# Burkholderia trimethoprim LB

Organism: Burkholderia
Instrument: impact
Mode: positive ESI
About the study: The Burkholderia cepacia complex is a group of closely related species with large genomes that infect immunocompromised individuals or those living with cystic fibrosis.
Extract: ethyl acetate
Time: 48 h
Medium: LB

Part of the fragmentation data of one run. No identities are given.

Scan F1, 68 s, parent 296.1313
strong (>30%): 164.0921
medium (5-30%): 165.0948 296.1349

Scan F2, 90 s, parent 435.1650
strong (>30%): 111.0161 229.0796
medium (5-30%): 125.0313 197.1283 199.0317 283.1033

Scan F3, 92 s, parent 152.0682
strong (>30%): 110.0596
medium (5-30%): 92.0492 93.0333 111.0635 135.0912 152.0706
weak (<5%): 107.0485 109.0760

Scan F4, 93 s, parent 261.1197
strong (>30%): 107.0485 136.0747 261.1220
medium (5-30%): 70.0650 91.0537 98.0596 113.0703 119.0485 154.0726 155.0802
weak (<5%): 96.0440 108.0521 137.0776 147.0431 153.0652 188.1054 197.1274 233.1270

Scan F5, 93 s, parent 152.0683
strong (>30%): 110.0594
medium (5-30%): 92.0494 93.0334 111.0624 152.0697
weak (<5%): 135.0921

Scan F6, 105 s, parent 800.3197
strong (>30%): 280.0963
medium (5-30%): 281.0993 345.0761 363.0862 410.1538 540.2135 540.7137 541.2109 605.1903
weak (<5%): 261.1217 283.1040 346.0798 410.6570 670.7751

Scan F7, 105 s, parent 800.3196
strong (>30%): 280.0962
medium (5-30%): 281.0992 283.1035 345.0751 363.0864 410.1541 540.2121 540.7128 541.2134 605.1910
weak (<5%): 261.1233 410.6548 541.7164

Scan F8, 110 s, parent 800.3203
strong (>30%): 280.0964
medium (5-30%): 281.0998 345.0746 410.1544 540.2128 540.7143 541.2139
weak (<5%): 282.0945 283.1056 363.0868 410.6559 605.1916

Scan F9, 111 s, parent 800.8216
strong (>30%): 280.0965
medium (5-30%): 281.0987 283.1036 345.0759 363.0861 410.1551 540.2119 540.7142 541.2122
weak (<5%): 261.1234 410.6565 605.1926

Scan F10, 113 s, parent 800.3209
strong (>30%): 280.0960
medium (5-30%): 281.0989 345.0747 410.1537 540.2130 540.7139 541.2151
weak (<5%): 261.1220 283.1053 363.0855 410.6570

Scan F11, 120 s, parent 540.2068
strong (>30%): 283.1048
medium (5-30%): 280.0971 284.1082 317.0825 345.0753 363.0862

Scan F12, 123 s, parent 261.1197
strong (>30%): 107.0485 136.0750 261.1226
medium (5-30%): 70.0649 91.0539 98.0598 108.0521 113.0704 119.0485 137.0777 154.0729 155.0801
weak (<5%): 77.0382 96.0444 147.0431 153.0650 188.1059 233.1277 259.1148

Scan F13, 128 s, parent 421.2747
strong (>30%): 211.1435
medium (5-30%): 86.0960 185.1285 212.1461
weak (<5%): 155.1160 183.1108 183.1487

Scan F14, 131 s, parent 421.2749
strong (>30%): 211.1434
medium (5-30%): 185.1273 212.1464
weak (<5%): 86.0965 183.1121 183.1486

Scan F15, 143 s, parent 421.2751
strong (>30%): 211.1434
medium (5-30%): 185.1276 212.1464
weak (<5%): 70.0648 86.0964 138.1279 183.1116 183.1498

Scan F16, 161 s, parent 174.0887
strong (>30%): 174.0905
medium (5-30%): 118.0644 130.0653 131.0715 172.0751

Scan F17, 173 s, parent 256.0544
strong (>30%): 256.0571
medium (5-30%): 130.0643 198.0161 199.0229
weak (<5%): 120.0795

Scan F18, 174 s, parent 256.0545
strong (>30%): 256.0570
medium (5-30%): 198.0159 199.0227
weak (<5%): 130.0639 144.1006

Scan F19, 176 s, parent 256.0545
strong (>30%): 256.0573
medium (5-30%): 130.0651 198.0157 199.0238

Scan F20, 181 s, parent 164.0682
strong (>30%): 164.0701
medium (5-30%): 91.0539 95.0360 108.0436 117.0569 120.0436 121.0513 127.0256 128.0494 136.0757 146.0596 149.0481
weak (<5%): 118.0642

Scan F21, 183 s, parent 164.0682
strong (>30%): 164.0699
medium (5-30%): 91.0538 95.0360 108.0439 120.0430 121.0517 127.0262 128.0493 136.0759 146.0595 149.0465
weak (<5%): 96.0433 117.0577 118.0642 122.0597

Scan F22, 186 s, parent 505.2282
strong (>30%): 84.9595 249.0907 267.1012 285.1122 295.0965 313.1071 331.1179
medium (5-30%): 211.1439 250.0937 268.1043 286.1148 296.1002 303.1228 314.1085
weak (<5%): 102.9696 155.0456 193.1335 251.1050 256.0561 277.0844 332.1216 505.2342

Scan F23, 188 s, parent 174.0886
strong (>30%): 130.0648 174.0907
medium (5-30%): 118.0648 131.0711 158.0591 172.0754
weak (<5%): 103.0536

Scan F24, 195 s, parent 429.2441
strong (>30%): 211.1431
medium (5-30%): 212.1464 219.1117 220.1054 233.1240
weak (<5%): 70.0651 86.0958 183.1483

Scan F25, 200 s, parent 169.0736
strong (>30%): 169.0754
medium (5-30%): 115.0534 167.1172
weak (<5%): 137.1065

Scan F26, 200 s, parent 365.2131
strong (>30%): 155.1173 183.1122
medium (5-30%): 110.0715 127.1223 184.1153
weak (<5%): 211.1434

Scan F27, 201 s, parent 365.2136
strong (>30%): 155.1171 183.1121
medium (5-30%): 127.1224 184.1149
weak (<5%): 86.0960 211.1440

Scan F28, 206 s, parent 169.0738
strong (>30%): 169.0750
medium (5-30%): 115.0534

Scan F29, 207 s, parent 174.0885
strong (>30%): 174.0906
medium (5-30%): 130.0645 131.0716 172.0754
weak (<5%): 103.0543 117.0570 118.0633 132.0448 144.0794 146.0594 158.0605 159.0684

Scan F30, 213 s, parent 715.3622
strong (>30%): 295.0960 313.1063 331.1170 505.2329
medium (5-30%): 84.9594 249.0894 267.1032 296.0978 314.1114 332.1203 506.2363 523.2429 524.2451
weak (<5%): 285.1128 303.1221 315.1102

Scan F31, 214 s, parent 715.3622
strong (>30%): 295.0955 313.1062 331.1172 505.2322
medium (5-30%): 296.0985 314.1098 332.1203 506.2355 523.2424
weak (<5%): 84.9597 249.0894 267.1002 285.1122 303.1228 507.2374 524.2468

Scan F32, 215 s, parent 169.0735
strong (>30%): 169.0753
medium (5-30%): 115.0538 142.0648
weak (<5%): 116.0577 140.0492 141.0560 167.0600

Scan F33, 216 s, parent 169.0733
strong (>30%): 169.0754
medium (5-30%): 115.0537
weak (<5%): 116.0563 140.0485 141.0570 142.0645 143.0675 167.0600

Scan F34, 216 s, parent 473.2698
strong (>30%): 211.1434
medium (5-30%): 136.0746 212.1467 263.1390 267.1094
weak (<5%): 70.0653 183.1487 190.1223 235.1418

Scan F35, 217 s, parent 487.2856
strong (>30%): 211.1435
medium (5-30%): 136.0751 212.1464 245.1285 277.1545
weak (<5%): 70.0647 86.0961 107.0483 171.1115 183.1487 244.0946 249.1591 278.1568 485.2505

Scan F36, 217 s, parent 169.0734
strong (>30%): 169.0751
medium (5-30%): 115.0537
weak (<5%): 116.0560 140.0481 141.0561 142.0645 143.0665

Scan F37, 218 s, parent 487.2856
strong (>30%): 211.1435
medium (5-30%): 136.0756 183.1482 212.1464 245.1280 277.1535
weak (<5%): 70.0651 86.0959 107.0486 171.1115 249.1593 278.1560 485.2516

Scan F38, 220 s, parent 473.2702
strong (>30%): 211.1431
medium (5-30%): 136.0747 183.1483 212.1458 263.1378 267.1090
weak (<5%): 70.0647 107.0491 190.1222 235.1413 264.1413

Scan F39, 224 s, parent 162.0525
strong (>30%): 116.0492 162.0546
medium (5-30%): 89.0384 144.0440
weak (<5%): 92.0488 117.0539 120.0440 128.0485 145.0462 146.0601

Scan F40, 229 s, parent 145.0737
strong (>30%): 128.0490 145.0754
medium (5-30%): 89.0381 91.0535 129.0496
